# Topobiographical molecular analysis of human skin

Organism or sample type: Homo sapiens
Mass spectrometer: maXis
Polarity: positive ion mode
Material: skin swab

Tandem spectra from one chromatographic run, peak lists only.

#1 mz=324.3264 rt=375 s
324.325 100
285.276 30
286.281 10
267.266 10
303.286 8
109.103 7
149.136 7
304.286 6
294.162 6
322.241 5
161.133 5
257.139 5
307.179 5
239.133 4
200.172 4
276.154 4
95.084 4
128.150 4

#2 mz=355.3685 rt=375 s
355.368 100
324.324 33
353.355 14
325.327 11
338.337 11
307.165 8
107.074 5
97.079 5
160.111 5
163.086 5
331.155 5
136.121 5
107.051 5
112.074 5
151.976 5
117.056 4
161.137 4
171.099 4

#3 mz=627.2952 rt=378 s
301.140 100
349.137 53
302.143 13
327.161 12
227.197 10
301.208 10
625.291 10
350.138 10
625.310 10
347.159 9
334.865 8
161.099 8
365.125 8
123.044 7
247.205 7
599.697 7
155.127 7
328.186 7

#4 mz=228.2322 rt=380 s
228.232 100
126.050 7
109.101 7
163.933 7
99.946 6
157.102 6
173.133 6
181.952 6
111.114 6
186.959 6
119.984 6
139.050 6
211.165 6
146.028 5
209.148 5

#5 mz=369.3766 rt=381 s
324.324 100
325.328 22
327.197 8
95.085 4
345.210 4

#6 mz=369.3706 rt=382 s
324.324 100
325.327 16
227.129 12
285.279 6
327.201 6
351.154 5
125.092 4
328.197 4
230.196 4
104.138 4
157.094 4
219.135 4
251.099 4
313.254 4
100.076 4
172.130 4
221.194 4
199.037 4

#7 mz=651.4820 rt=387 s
337.234 100
339.157 26
338.237 21
177.087 16
133.084 16
365.134 15
326.234 13
337.107 13
377.189 11
303.153 11
105.069 10
209.093 10
344.221 10
402.106 10
649.449 10
169.190 10
271.212 10
323.263 10

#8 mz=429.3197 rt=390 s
429.316 100
311.293 18
324.325 16
230.205 13
297.181 13
355.221 11
205.168 10
312.290 10
191.178 9
125.081 9
135.101 8
133.078 8
267.190 8
384.062 8
420.280 8
179.120 7
209.188 7
247.177 7

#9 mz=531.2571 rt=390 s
531.256 100
529.346 30
221.135 16
520.869 12
523.338 10
210.114 9
142.937 8
133.084 8
387.256 7
177.112 7
338.235 7
439.249 7
413.267 6
414.275 6
528.345 6
427.292 6
452.389 6
333.190 6

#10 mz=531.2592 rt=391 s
531.255 100
529.350 52
451.363 14
472.311 9
133.084 8
413.265 8
245.144 8
452.377 7
161.099 7
301.172 7
331.226 7
247.129 7
369.242 6
520.864 6
343.242 6
141.111 6
232.134 6
320.221 6

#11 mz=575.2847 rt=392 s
575.282 100
455.331 7
142.939 6
271.163 5
325.235 5
496.420 5
471.326 4
456.337 3
494.297 3
491.332 3
239.085 3
107.004 2
287.148 2
495.305 2
265.099 2
383.269 2
472.326 2
497.420 2

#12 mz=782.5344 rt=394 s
782.528 100
778.583 8
437.299 7
779.582 7
146.095 6
270.253 4
371.254 4
745.903 4
97.065 4
292.997 4
518.194 4
185.078 4
242.170 4
249.219 4
253.164 4
375.214 4
386.181 4
443.034 4

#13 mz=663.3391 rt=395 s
663.333 100
543.386 12
429.315 5
660.513 5
239.090 5
499.362 5
241.085 5
375.199 5
540.349 4
243.123 4
155.105 4
349.297 4
146.095 4
177.114 4
277.949 3
331.171 3
544.389 3
202.087 3

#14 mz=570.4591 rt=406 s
570.456 100
553.429 70
371.227 30
554.432 27
555.428 11
255.230 9
372.233 9
353.213 7
133.088 7
568.417 7
316.287 7
177.112 7
447.367 7
265.158 6
352.282 6
221.138 5
539.485 5
135.121 5

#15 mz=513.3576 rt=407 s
177.090 100
105.033 17
377.195 14
513.352 4
178.092 3

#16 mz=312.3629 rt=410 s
312.361 100
135.042 2
149.061 1
279.231 1
297.254 1
161.133 1
235.204 1
286.085 1
217.197 1
149.017 1
310.771 1
111.081 1
251.238 1
272.280 1
105.028 1
189.163 1
199.169 1
293.218 1

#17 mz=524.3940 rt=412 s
509.401 100
327.199 50
399.304 44
510.411 39
522.215 36
145.122 34
521.214 24
328.201 23
135.116 22
443.329 21
125.096 18
107.083 18
127.072 15
133.084 14
177.112 14
522.338 14
209.147 14
479.254 13

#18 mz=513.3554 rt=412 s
513.354 100
511.336 18
177.089 15
397.268 13
105.032 8
377.191 7
457.335 6
455.310 6
511.287 6
439.276 5
328.236 5
411.287 4
415.277 4
477.316 4
161.096 4
490.892 4
127.110 3
372.261 3

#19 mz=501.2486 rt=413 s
501.247 100
498.366 12
499.370 12
297.174 9
137.132 5
227.166 5
243.155 5
355.748 5
436.164 5
143.085 5
358.219 5
415.180 5
289.228 4
347.675 4
142.936 4
225.109 4
356.258 4
155.070 4

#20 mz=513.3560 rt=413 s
513.353 100
177.088 16
511.343 16
397.265 15
411.283 8
437.295 7
456.314 7
223.209 6
495.347 5
510.317 5
107.087 5
439.279 5
457.316 5
466.284 5
257.153 4
455.310 4
109.103 4
145.102 4

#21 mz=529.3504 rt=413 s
529.347 100
327.201 71
510.408 63
509.402 58
526.426 52
527.430 38
527.341 31
527.394 30
271.260 28
511.406 27
397.270 19
315.291 16
371.254 14
511.346 12
133.087 11
329.214 11
414.272 11
453.291 11

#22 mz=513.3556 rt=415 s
513.353 100
511.341 14
397.269 10
398.262 8
455.313 8
117.091 7
177.093 7
247.126 6
455.350 6
239.156 5
201.172 5
495.335 5
126.135 5
381.273 5
510.325 4
352.746 4
368.257 4
109.101 4

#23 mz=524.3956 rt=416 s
443.331 100
143.105 65
125.096 39
509.400 37
444.334 24
489.349 22
159.104 21
149.132 18
151.110 17
161.093 15
107.086 14
203.142 14
209.153 14
121.099 13
227.162 13
191.137 12
327.197 12
229.196 12

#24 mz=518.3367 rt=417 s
421.351 100
438.378 37
422.351 25
177.089 21
105.036 14
443.326 11
133.085 9
515.360 8
239.147 8
423.356 8
363.226 7
240.150 7
137.132 7
139.078 7
225.115 6
498.480 6
95.045 6
407.358 6

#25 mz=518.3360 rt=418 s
421.351 100
438.378 38
422.354 32
515.365 17
239.150 13
423.355 13
439.382 12
177.090 10
516.345 7
119.088 7
482.309 6
217.149 6
377.201 6
105.032 6
285.171 5
456.203 5
516.376 5
516.419 5

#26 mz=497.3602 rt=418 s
497.357 100
495.343 30
273.176 15
303.186 15
285.168 10
421.348 10
479.347 9
281.248 9
229.215 7
267.162 7
221.141 6
494.343 6
239.149 6
495.271 6
249.200 6
298.153 6
230.112 5
203.105 5

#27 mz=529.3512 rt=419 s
529.348 100
397.268 23
527.430 17
313.211 17
527.334 16
509.399 14
147.116 12
526.430 11
327.200 11
510.398 11
511.399 10
413.264 9
328.207 9
176.128 8
439.282 8
440.282 7
445.330 7
271.267 7

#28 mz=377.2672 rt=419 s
377.264 100
251.047 22
375.304 9
166.079 8
195.123 7
217.191 6
361.327 6
120.080 6
233.037 6
209.139 5
167.112 4
175.016 4
332.265 4
167.086 4
168.055 4
168.108 4
288.208 4
305.216 4

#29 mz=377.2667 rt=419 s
377.265 100
251.044 35
166.085 19
120.079 13
127.074 6
195.121 5
145.087 4
167.090 4
152.061 4
357.286 4
101.056 3
199.158 3
243.176 3
286.112 3
345.253 3
163.157 3
121.097 3
91.056 3

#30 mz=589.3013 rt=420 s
589.298 100
282.126 9
510.433 8
569.375 6
469.348 6
142.937 5
551.361 5
546.356 5
485.341 4
509.340 4
570.363 4
239.084 3
195.060 3
221.075 3
529.343 3
265.102 3
333.235 2
528.355 2

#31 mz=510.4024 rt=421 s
255.231 100
371.252 19
133.100 18
256.234 16
397.265 16
95.085 15
121.099 14
231.175 13
493.373 13
510.396 13
123.121 13
123.081 12
107.084 12
127.111 12
269.247 12
153.125 12
143.106 11
455.316 11

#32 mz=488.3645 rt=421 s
488.363 100
161.091 21
109.099 17
149.097 17
209.155 16
111.079 15
188.128 13
485.326 13
469.329 12
128.112 12
455.348 12
223.171 11
158.077 11
211.128 10
128.069 10
137.059 10
249.143 10
310.021 10

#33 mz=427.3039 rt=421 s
427.301 100
393.350 10
107.086 7
171.117 7
206.137 7
166.078 7
182.104 7
425.216 7
173.159 6
343.211 6
109.101 6
311.199 6
323.238 6
384.229 6
171.008 6
249.178 6
408.306 6
141.113 5

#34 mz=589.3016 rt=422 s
589.301 100
509.397 18
142.939 11
469.350 10
531.012 10
320.144 9
141.050 9
366.279 8
124.080 7
191.107 7
97.063 7
135.041 7
331.161 7
418.789 7
266.096 7
575.423 7
320.969 6
490.407 6

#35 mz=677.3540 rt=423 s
677.350 100
557.396 27
558.410 9
577.413 8
309.126 7
675.459 7
365.130 6
337.106 6
142.939 5
151.032 5
149.016 5
337.272 5
221.075 5
327.139 5
141.118 4
287.140 4
333.245 4
239.095 4

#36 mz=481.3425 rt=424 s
481.340 100
225.044 10
121.039 8
283.169 8
463.337 6
94.072 6
223.057 6
118.073 5
195.035 5
227.025 5
141.110 5
113.053 5
131.086 5
117.075 5
284.038 5
474.196 5
149.114 4
210.992 4

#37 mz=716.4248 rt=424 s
619.437 100
620.441 39
377.263 16
621.446 12
601.424 11
365.263 8
622.443 7
614.494 5
365.136 5
378.272 5
319.192 4
151.095 4
616.494 4
121.036 4
374.244 4
407.342 4
562.321 4
297.198 3

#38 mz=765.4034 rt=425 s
765.402 100
664.467 48
762.488 18
646.459 17
645.452 15
663.460 14
665.463 13
666.477 11
685.502 11
763.500 10
762.555 10
443.289 9
190.086 9
612.880 9
127.990 8
225.095 8
307.109 8
329.246 8

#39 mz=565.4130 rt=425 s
565.409 100
556.896 44
557.390 27
461.264 20
133.083 19
514.373 18
563.351 15
141.168 11
562.336 11
124.084 11
163.116 11
197.020 10
334.952 10
557.892 10
285.171 10
317.204 10
482.187 10
559.889 10

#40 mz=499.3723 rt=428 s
497.357 100
499.372 95
490.857 66
491.358 32
493.333 30
491.860 17
133.085 13
493.835 11
241.252 11
255.230 10
124.080 9
421.208 8
482.846 8
384.253 8
471.330 8
497.423 8
240.157 8
439.203 8

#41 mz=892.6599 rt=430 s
892.654 100
875.630 8
385.136 5
117.092 4
299.199 3
465.327 3
877.633 3
889.562 3
209.159 3
329.297 2
354.204 2
876.638 2
698.563 2
472.310 2
176.046 2
285.278 2
133.082 2
151.075 2

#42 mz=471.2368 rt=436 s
471.235 100
195.119 7
285.242 6
392.369 4
107.086 4
367.273 4
347.246 3
353.245 3
142.936 3
453.339 3
453.303 3
133.089 2
391.277 2
141.052 2
199.131 2
185.127 2
269.199 2
336.183 2

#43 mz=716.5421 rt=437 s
716.551 100
699.520 20
177.089 18
221.135 18
177.108 16
169.048 15
133.084 13
349.190 13
329.309 12
420.969 11
210.112 11
125.096 10
350.220 10
443.832 10
453.956 10
466.216 10
497.318 10
254.136 10

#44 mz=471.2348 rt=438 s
471.234 100
391.345 21
195.121 20
455.339 16
209.154 12
285.232 12
405.168 11
285.274 11
232.125 10
310.225 10
452.258 10
137.099 10
201.128 10
457.336 10
469.300 10
109.099 9
142.933 9
261.829 9

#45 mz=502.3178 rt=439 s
141.113 100
112.087 28
499.371 22
142.117 21
500.382 20
449.228 10
395.191 9
98.072 9
151.114 8
108.090 8
171.002 8
131.083 7
174.150 7
226.226 7
339.207 7
113.083 7
204.079 7
500.331 7

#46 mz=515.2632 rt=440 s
515.260 100
513.353 11
436.395 7
397.268 6
455.309 5
142.937 4
411.303 3
398.279 3
381.277 2
495.343 2
437.403 2
399.278 2
512.345 2
143.013 2
391.340 1
227.127 1
154.096 1
177.086 1

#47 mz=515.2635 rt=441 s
515.261 100
513.353 28
455.307 9
397.272 7
436.399 4
391.340 4
456.317 4
105.071 3
439.279 3
105.032 3
283.257 3
437.297 2
437.396 2
142.936 2
412.297 2
512.344 2
403.267 2
399.272 2

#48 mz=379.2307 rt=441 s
250.084 100
232.075 50
251.087 28
105.032 22
204.078 21
295.254 11
334.156 11
377.315 11
271.240 9
205.078 8
321.229 8
376.280 8
109.102 8
150.043 8
151.050 8
177.066 8
178.073 8
206.089 8

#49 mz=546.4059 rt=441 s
546.405 100
544.358 26
327.226 25
339.209 21
119.086 20
252.121 20
247.102 19
311.150 19
338.202 19
288.199 18
526.427 18
121.100 17
256.124 17
476.237 16
177.112 15
356.213 15
159.971 15
274.180 15

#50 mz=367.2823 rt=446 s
365.135 100
367.282 75
199.030 14
142.086 11
131.948 10
130.997 10
135.120 10
271.146 9
130.977 8
137.973 8
152.074 8
269.855 8
324.333 8
136.980 8
140.988 8
151.153 8
169.017 8
243.091 8

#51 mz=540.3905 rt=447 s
457.347 100
458.351 53
540.391 23
459.354 9
139.073 7
251.239 6
233.225 5
283.259 5
107.088 4
269.243 4
221.138 4
256.232 4
523.414 4
270.260 4
480.468 4
219.176 3
461.360 3
95.050 3

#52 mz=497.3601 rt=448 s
497.359 100
495.341 45
381.278 23
439.312 14
382.274 9
413.298 8
395.287 7
481.343 7
440.318 6
447.405 6
277.210 5
495.072 5
479.382 5
125.099 5
365.732 5
192.189 5
136.880 5
211.163 4

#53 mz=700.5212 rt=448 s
700.522 100
177.109 23
221.140 18
146.093 17
309.198 16
115.110 16
559.281 15
133.085 14
397.225 13
340.954 13
368.306 12
314.857 12
433.018 12
193.108 11
416.737 11
511.823 11
254.136 11
310.169 11

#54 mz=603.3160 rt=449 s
603.314 100
483.361 13
142.938 7
237.070 4
325.212 4
484.368 3
241.104 3
524.444 3
601.382 3
239.083 3
287.146 3
499.359 3
334.145 2
335.162 2
338.205 2
347.253 2
265.098 2
485.370 2

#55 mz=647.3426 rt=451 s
647.340 100
527.385 15
239.085 7
183.087 4
528.389 4
483.357 4
177.110 4
367.281 3
543.387 3
645.444 3
337.105 3
462.331 3
141.115 3
339.165 3
309.127 3
119.083 2
142.937 2
277.157 2

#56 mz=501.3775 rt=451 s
501.372 100
499.365 23
498.361 16
144.103 4
173.078 4
271.238 4
313.276 4
382.338 4
439.367 4
125.052 4
345.241 4
485.340 4
111.014 4
125.094 4
208.152 4
425.316 4
118.919 3
211.079 3

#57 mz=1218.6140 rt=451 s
1218.611 100
841.417 13
201.110 9
377.190 8
603.315 7
799.376 7
695.368 6
177.090 6
501.377 6
641.326 5
745.342 5
1000.477 5
800.404 5
545.229 5
279.928 5
397.131 5
643.338 5
495.256 4

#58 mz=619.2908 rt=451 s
540.445 100
619.288 87
541.445 43
523.418 32
377.198 18
542.449 15
296.123 12
325.200 11
326.211 11
617.439 11
121.043 10
617.269 10
617.327 10
177.096 8
511.243 8
105.032 8
109.097 8
129.052 8

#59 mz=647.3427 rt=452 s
647.340 100
527.392 12
528.395 5
142.938 4
239.085 3
568.469 2
195.063 2
567.375 2
265.104 2
141.111 1
221.075 1
483.361 1
347.254 1
243.120 1
151.031 1
543.381 1
523.359 1
177.110 1

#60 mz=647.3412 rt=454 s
647.340 100
527.389 15
528.400 8
568.446 6
239.088 4
265.105 4
483.355 4
567.444 4
177.048 3
142.938 3
602.410 3
177.111 3
131.009 3
243.116 3
607.439 3
529.396 3
331.166 2
391.279 2

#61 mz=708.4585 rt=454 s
628.499 100
629.503 31
633.453 19
611.470 13
613.520 8
285.274 8
630.503 7
365.129 6
706.498 6
301.836 5
353.208 5
705.456 5
146.100 5
369.189 5
125.090 5
177.113 5
244.154 5
381.949 5

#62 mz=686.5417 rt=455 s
686.542 100
589.427 64
590.430 30
669.512 28
611.468 14
571.420 13
605.399 12
133.086 11
177.107 10
670.520 10
681.481 9
221.140 8
459.274 7
265.166 6
299.296 6
219.118 5
591.434 5
680.992 5

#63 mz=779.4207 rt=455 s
779.419 100
659.471 29
678.487 20
660.477 13
677.480 10
679.485 8
763.508 6
676.471 4
700.522 3
217.185 3
615.431 3
661.470 3
265.096 3
239.083 3
661.504 3
377.803 3
412.293 2
476.211 2

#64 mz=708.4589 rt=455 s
628.498 100
629.498 35
633.451 19
612.493 16
611.471 14
365.136 12
329.304 11
283.261 9
630.509 9
199.119 6
706.522 6
166.083 6
247.055 6
321.165 6
366.141 5
524.276 5
611.518 5
133.086 5

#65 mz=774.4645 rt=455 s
677.480 100
678.483 37
679.488 10
659.468 5

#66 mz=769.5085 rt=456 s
677.481 100
672.523 86
673.527 44
674.530 13
109.100 12
221.135 11
249.134 9
592.634 8
678.473 8
767.455 8
766.472 7
163.127 7
172.013 7
135.044 6
223.147 6
297.044 6
411.280 6
656.506 6

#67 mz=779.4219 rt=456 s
779.418 100
659.470 25
679.483 12
678.485 11
677.475 10
660.469 8
221.137 5
239.086 4
699.523 4
615.439 4
267.057 3
680.495 3
161.132 3
353.116 3
277.177 3
301.177 3
379.257 3
137.094 3

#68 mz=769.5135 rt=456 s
672.526 100
677.480 95
673.527 40
133.085 14
674.524 13
766.476 9
751.577 9
678.494 8
421.961 8
366.238 8
428.278 8
109.103 7
163.116 7
233.065 7
453.248 7
161.084 7
217.188 7
343.212 7

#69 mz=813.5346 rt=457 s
716.549 100
721.503 67
717.552 46
441.225 25
718.559 22
485.251 21
419.243 14
486.253 11
317.300 11
193.119 9
309.275 8
479.836 8
722.498 8
213.890 8
319.300 8
319.937 7
811.505 7
121.106 7

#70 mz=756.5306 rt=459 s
756.527 100
441.223 63
500.287 46
520.290 29
753.516 20
195.068 18
518.298 16
209.089 15
754.055 15
145.099 15
754.551 15
340.396 14
185.970 13
244.034 12
261.051 11
674.314 11
707.343 11
715.310 11

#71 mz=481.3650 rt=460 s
481.364 100
479.344 19
441.226 14
145.102 9
442.230 9
478.331 5
195.119 5
284.266 5
361.315 5
193.088 5
201.084 5
263.169 4
441.324 4
195.137 4
424.103 4
97.062 4
131.948 4
194.103 4

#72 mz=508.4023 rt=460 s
493.408 100
494.412 27
283.172 23
133.085 18
109.099 14
149.134 13
299.290 12
177.110 11
343.320 8
209.152 8
151.108 7
495.411 7
141.161 6
383.304 6
189.162 5
139.112 5
506.303 5
227.164 5

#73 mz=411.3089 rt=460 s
411.307 100
317.304 16
107.070 9
187.022 6
396.414 6
318.306 5
397.271 4
177.095 4
184.203 4
251.200 4
97.065 4
117.084 4
156.146 4
221.172 4
95.082 3
175.127 3
233.137 3
257.226 3

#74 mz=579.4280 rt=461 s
579.428 100
570.915 24
571.413 23
133.085 23
166.088 15
559.374 12
175.095 11
576.409 11
441.227 10
143.090 10
156.181 10
283.161 9
554.363 9
124.080 9
131.070 9
544.720 9
353.288 8
265.166 8
